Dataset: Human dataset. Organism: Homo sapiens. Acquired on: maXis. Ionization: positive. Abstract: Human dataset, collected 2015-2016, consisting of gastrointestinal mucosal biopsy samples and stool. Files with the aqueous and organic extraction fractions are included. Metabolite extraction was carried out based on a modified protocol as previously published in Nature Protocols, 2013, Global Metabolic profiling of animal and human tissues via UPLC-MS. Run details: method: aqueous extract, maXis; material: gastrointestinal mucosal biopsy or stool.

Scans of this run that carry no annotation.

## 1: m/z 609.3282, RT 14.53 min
• 177.1284,8
• 204.0652,7
• 219.1272,9
• 225.1351,9
• 280.2641,7
• 283.2603,7
• 315.1777,10
• 318.3120,9
• 327.2397,9
• 343.3112,8
• 549.2308,7
• 590.1973,10
• 606.4167,10
• 609.3353,100

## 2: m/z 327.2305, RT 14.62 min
• 124.0861,10
• 149.0977,10
• 163.9926,8
• 165.1069,10
• 174.9868,9
• 225.0581,8
• 227.0814,12
• 260.8791,9
• 270.2696,8
• 285.1581,8
• 289.2307,9
• 297.1609,9
• 325.2186,8
• 327.2299,100

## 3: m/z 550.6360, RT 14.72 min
• 124.0930,9
• 136.0624,11
• 147.1397,9
• 159.0840,9
• 216.0700,8
• 219.0488,8
• 334.3613,8
• 357.0585,7
• 381.1595,10
• 393.2267,9
• 509.3051,8
• 547.2050,8
• 547.2422,8
• 550.6406,100

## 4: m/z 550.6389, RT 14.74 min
• 109.1001,8
• 136.0656,8
• 164.9292,7
• 196.9881,8
• 209.1185,6
• 242.2055,6
• 257.1387,11
• 303.1459,8
• 305.0906,7
• 367.1828,7
• 456.0199,7
• 521.4923,9
• 548.4040,8
• 550.6351,100

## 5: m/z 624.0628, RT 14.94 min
• 289.9555,2
• 331.9671,3
• 351.9791,2
• 393.9884,4
• 413.9967,3
• 415.9901,2
• 456.0095,4
• 476.0145,3
• 478.0096,8
• 540.0290,14
• 541.0319,3
• 558.0389,6
• 622.0565,100
• 624.0585,3

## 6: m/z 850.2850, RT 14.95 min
• 223.0733,22
• 225.0648,21
• 297.0929,13
• 299.0741,19
• 341.0323,18
• 343.0169,13
• 355.0849,100
• 356.0832,17
• 357.0874,14
• 359.0447,37
• 360.0430,13
• 371.1200,49
• 372.1227,14
• 429.1028,39

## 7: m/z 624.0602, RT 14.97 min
• 331.9687,2
• 351.9785,2
• 393.9875,5
• 413.9961,3
• 415.9952,4
• 456.0065,3
• 458.0059,2
• 476.0109,3
• 478.0099,7
• 540.0303,16
• 541.0298,3
• 558.0375,7
• 622.0575,100
• 624.0630,3

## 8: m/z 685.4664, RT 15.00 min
• 176.0214,6
• 196.8527,5
• 267.1335,5
• 285.8790,6
• 367.1789,7
• 378.1148,7
• 383.1564,8
• 383.2536,6
• 609.3976,5
• 646.5035,6
• 662.4456,5
• 682.4814,5
• 683.4605,10
• 685.4629,100

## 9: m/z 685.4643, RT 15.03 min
• 124.1184,8
• 293.1471,6
• 496.2768,6
• 507.3107,6
• 539.1906,6
• 553.1407,6
• 570.2556,6
• 572.4983,6
• 617.2689,6
• 659.7722,7
• 667.3556,7
• 683.3381,6
• 683.4711,7
• 685.4629,100

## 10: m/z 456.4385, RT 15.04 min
• 90.9784,8
• 171.1241,9
• 205.0066,7
• 205.1005,8
• 227.1569,7
• 265.8386,7
• 271.2164,10
• 271.9666,7
• 275.9476,9
• 293.1233,12
• 368.9062,8
• 372.2442,8
• 417.3207,7
• 456.4372,100

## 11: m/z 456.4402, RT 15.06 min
• 116.0575,11
• 200.0112,13
• 204.8672,10
• 213.0649,10
• 217.1669,11
• 277.1245,11
• 295.1416,11
• 319.8076,12
• 326.2310,10
• 350.8637,10
• 364.0697,10
• 371.2083,13
• 415.2079,11
• 456.4409,100

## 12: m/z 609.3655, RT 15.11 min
• 153.1475,11
• 164.9454,9
• 236.2491,11
• 357.0869,10
• 361.3404,11
• 440.1749,11
• 487.0916,10
• 514.2745,9
• 570.9825,12
• 571.3864,15
• 607.3928,12
• 607.5553,13
• 607.5870,10
• 609.3641,100

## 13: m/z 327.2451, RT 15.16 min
• 174.9970,8
• 175.1206,9
• 178.0925,9
• 220.8855,9
• 239.2652,9
• 240.1484,11
• 253.2036,8
• 254.1312,8
• 255.1907,9
• 261.8962,9
• 311.2174,9
• 325.2263,28
• 325.7001,9
• 327.2449,100

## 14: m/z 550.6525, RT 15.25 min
• 134.0335,12
• 175.0894,16
• 220.0831,11
• 249.9943,10
• 280.1579,11
• 298.3577,16
• 369.1898,10
• 382.1735,10
• 408.4802,11
• 467.0050,12
• 547.3862,10
• 547.4208,10
• 548.4352,12
• 550.6502,100

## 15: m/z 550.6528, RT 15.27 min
• 201.0393,11
• 269.0643,14
• 317.0914,11
• 325.2240,9
• 382.1793,10
• 404.4289,10
• 411.3218,10
• 417.2369,13
• 475.3848,9
• 481.3628,10
• 507.4065,10
• 515.3989,10
• 548.3912,20
• 550.6514,100

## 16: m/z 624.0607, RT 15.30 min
• 309.9683,2
• 331.9715,2
• 351.9769,2
• 393.9881,3
• 413.9923,2
• 415.9933,2
• 456.0106,3
• 476.0103,3
• 478.0090,5
• 540.0306,14
• 541.0405,3
• 558.0395,5
• 622.0582,100
• 624.0645,5

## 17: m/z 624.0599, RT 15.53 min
• 289.9579,2
• 331.9726,3
• 351.9753,2
• 393.9847,4
• 413.9952,2
• 415.9889,3
• 456.0033,3
• 476.0081,4
• 477.0133,2
• 478.0153,6
• 540.0300,15
• 558.0415,4
• 559.0518,2
• 622.0555,100

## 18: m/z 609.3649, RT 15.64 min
• 137.0972,10
• 208.1203,10
• 255.2440,9
• 263.1291,9
• 288.1717,11
• 308.0267,9
• 327.2328,16
• 381.1775,9
• 397.0216,11
• 398.3416,9
• 525.3857,11
• 593.0250,8
• 607.4078,10
• 609.3679,100

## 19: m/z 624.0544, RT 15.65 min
• 289.9556,2
• 331.9635,3
• 351.9716,3
• 393.9849,5
• 413.9946,3
• 456.0022,3
• 476.0096,4
• 477.0113,2
• 478.0081,7
• 540.0268,13
• 541.0315,3
• 558.0374,8
• 622.0547,100
• 624.0619,4

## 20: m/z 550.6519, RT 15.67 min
• 107.9732,12
• 192.0674,15
• 219.0712,11
• 255.0845,13
• 256.0378,10
• 317.0641,12
• 325.1461,15
• 403.0556,11
• 422.3815,11
• 437.5325,10
• 456.0015,10
• 503.3672,12
• 536.4821,10
• 550.6480,100

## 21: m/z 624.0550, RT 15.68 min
• 289.9601,2
• 331.9692,3
• 351.9763,2
• 353.9637,3
• 393.9874,6
• 413.9969,3
• 415.9866,3
• 456.0043,3
• 476.0108,4
• 478.0074,8
• 540.0288,19
• 558.0396,7
• 622.0558,100
• 624.0494,5

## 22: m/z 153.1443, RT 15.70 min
• 45.0430,8
• 65.9103,5
• 96.0882,12
• 98.0891,6
• 111.0948,10
• 123.1054,10
• 125.1138,10
• 153.1448,100

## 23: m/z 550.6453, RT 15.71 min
• 239.1314,9
• 253.0577,8
• 255.1541,8
• 268.3124,7
• 327.0266,8
• 349.9834,8
• 385.1604,8
• 464.2130,9
• 491.2739,8
• 494.0093,8
• 517.3410,7
• 522.2945,8
• 530.7967,8
• 550.6476,100

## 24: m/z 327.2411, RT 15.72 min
• 116.0565,11
• 134.0021,11
• 140.0399,11
• 144.9874,11
• 148.1206,10
• 210.8954,10
• 215.9015,10
• 237.1584,10
• 240.1093,10
• 248.0217,10
• 285.1174,9
• 311.2076,11
• 325.2238,14
• 327.2408,100

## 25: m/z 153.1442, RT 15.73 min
• 96.0843,14
• 111.0953,9
• 111.1122,10
• 112.0150,5
• 124.0841,8
• 125.1170,10
• 126.1155,15
• 137.1102,11
• 153.1449,100

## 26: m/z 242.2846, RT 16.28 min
• 93.0662,11
• 97.9692,11
• 100.1142,10
• 112.9564,18
• 130.1528,15
• 137.9726,10
• 142.1594,27
• 143.1616,15
• 184.2061,14
• 186.2248,26
• 187.2350,12
• 188.8777,17
• 198.2185,12
• 242.2860,100

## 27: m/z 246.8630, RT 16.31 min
• 107.0593,9
• 113.9651,11
• 124.0871,100
• 125.0896,15
• 128.8738,7
• 141.9575,8
• 144.8592,7
• 148.0860,23
• 148.1147,10
• 165.1122,18
• 200.8652,7
• 201.8645,9
• 207.8785,9
• 208.8817,10

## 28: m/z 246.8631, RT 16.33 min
• 113.9622,25
• 116.9749,11
• 119.1000,9
• 124.0870,100
• 125.0889,11
• 128.8729,12
• 137.9585,9
• 148.0860,31
• 162.8792,9
• 165.1119,15
• 172.8605,14
• 179.8901,9
• 180.8900,11
• 200.8674,9

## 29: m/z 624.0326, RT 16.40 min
• 289.9432,2
• 331.9557,2
• 393.9712,3
• 413.9765,2
• 415.9710,2
• 455.9876,3
• 457.9843,1
• 475.9919,3
• 477.9891,6
• 540.0042,14
• 541.0082,2
• 558.0159,5
• 622.0295,100
• 624.0331,3

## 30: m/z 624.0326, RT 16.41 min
• 289.9442,1
• 331.9547,2
• 351.9599,2
• 393.9707,4
• 413.9766,2
• 415.9710,2
• 455.9870,4
• 475.9921,3
• 477.9892,6
• 540.0049,13
• 541.0073,2
• 558.0147,5
• 622.0286,100
• 624.0326,3

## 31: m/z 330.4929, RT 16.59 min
• 162.8788,20
• 172.8638,56
• 174.8992,27
• 190.8722,100
• 200.8676,29
• 201.8642,22
• 202.8722,27
• 208.8841,55
• 218.8721,31
• 220.8746,25
• 226.8919,26
• 246.8609,26
• 264.8718,57
• 265.8679,21

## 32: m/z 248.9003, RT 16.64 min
• 102.9441,13
• 113.9648,21
• 115.0585,14
• 115.9601,100
• 124.0862,21
• 129.9031,12
• 133.9672,19
• 161.8885,14
• 165.1087,13
• 174.9020,38
• 185.9221,16
• 197.9382,14
• 201.9095,14
• 212.9041,14

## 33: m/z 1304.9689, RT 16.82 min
• 324.9109,6
• 622.0253,13
• 622.1310,6
• 683.9518,11
• 684.9331,9
• 701.9554,100
• 702.9605,15
• 703.9489,52
• 704.9650,10
• 711.9526,20
• 713.9523,11
• 1099.4825,7
• 1260.1238,6
• 1304.9519,11

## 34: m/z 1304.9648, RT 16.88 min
• 622.0236,11
• 683.9474,14
• 684.9306,5
• 685.9215,7
• 701.9564,100
• 702.0707,6
• 702.9649,16
• 703.9619,44
• 704.9547,12
• 711.9612,10
• 713.9456,7
• 713.9570,7
• 1286.4166,5
• 1304.9756,12

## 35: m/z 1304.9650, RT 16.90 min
• 622.0205,5
• 681.9825,7
• 683.9490,19
• 687.9642,5
• 701.9559,100
• 702.9538,11
• 703.9560,33
• 704.9628,8
• 711.9451,15
• 713.9374,12
• 724.9512,7
• 725.0065,5
• 800.8056,6
• 1304.9766,16

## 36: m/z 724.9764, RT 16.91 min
• 233.1045,11
• 310.0498,11
• 329.0832,11
• 482.8965,12
• 582.0078,20
• 603.2651,11
• 622.0309,19
• 683.9353,12
• 683.9720,21
• 685.9389,12
• 701.9595,100
• 703.9597,49
• 704.9691,15
• 711.9460,22

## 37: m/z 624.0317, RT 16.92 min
• 331.9527,1
• 351.9586,1
• 393.9689,3
• 413.9778,2
• 415.9714,2
• 455.9863,2
• 475.9921,3
• 477.9880,5
• 540.0037,11
• 541.0063,1
• 558.0149,4
• 622.0280,100
• 624.0319,2

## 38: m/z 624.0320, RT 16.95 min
• 331.9525,2
• 351.9581,1
• 393.9695,3
• 413.9738,2
• 415.9720,2
• 455.9863,2
• 475.9933,3
• 477.9878,5
• 540.0047,11
• 541.0047,2
• 558.0145,4
• 622.0282,100
• 624.0312,2

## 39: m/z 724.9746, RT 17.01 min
• 129.1071,11
• 475.7088,11
• 583.0174,13
• 639.9395,13
• 683.9435,23
• 684.9669,12
• 685.9476,11
• 701.9633,100
• 702.9611,14
• 703.9545,36
• 705.9969,10
• 711.9772,11
• 712.9674,11
• 724.9821,13
